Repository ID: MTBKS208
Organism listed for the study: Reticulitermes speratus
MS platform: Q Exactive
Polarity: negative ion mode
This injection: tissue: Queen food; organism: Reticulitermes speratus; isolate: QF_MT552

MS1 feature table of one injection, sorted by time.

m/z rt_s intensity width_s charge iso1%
321.8852 694 1.4e4 22 - -
418.8457 694 1.4e4 39 - -
486.0742 694 1.3e4 12 - -
254.9394 694 1.3e4 160 - -
392.8701 694 1.2e4 19 - -
597.3062 696 4.3e4 10 - -
271.2281 696 1.7e4 10 - -
234.9129 696 1.2e4 20 - -
371.9016 698 1.4e4 26 - -
243.0873 698 1.2e4 25 - -
419.3024 700 5.0e4 8 - -
521.2154 700 1.8e4 49 - -
459.3338 700 1.5e4 142 - -
308.9064 700 1.5e4 16 - -
450.8465 700 1.4e4 16 - -
313.0545 702 2.3e4 123 - -
287.1139 702 1.4e4 101 - -
302.8990 702 1.4e4 44 - -
529.8038 704 6.0e4 6 - -
469.8325 704 1.9e4 38 - -
355.8625 704 1.7e4 16 - -
337.8889 704 1.3e4 36 - -
339.8285 706 1.3e4 34 - -
327.1809 710 1.3e4 36 - -
317.1609 710 1.3e4 25 - -
405.1935 712 3.4e4 8 - -
480.9912 712 1.7e4 22 - -
505.8026 712 1.6e4 36 - -
434.8594 714 1.8e4 39 - -
335.8622 714 1.5e4 75 - -
241.8920 714 1.4e4 30 - -
452.8448 714 1.2e4 24 - -
343.1403 716 1.2e4 24 - -
301.1295 716 1.2e4 47 - -
258.9592 718 1.4e4 84 - -
369.8775 718 1.4e4 12 - -
485.2836 720 7.5e4 10 - -
298.2470 720 1.5e4 78 - -
316.8492 722 1.4e4 73 - -
239.1287 722 1.3e4 85 - -
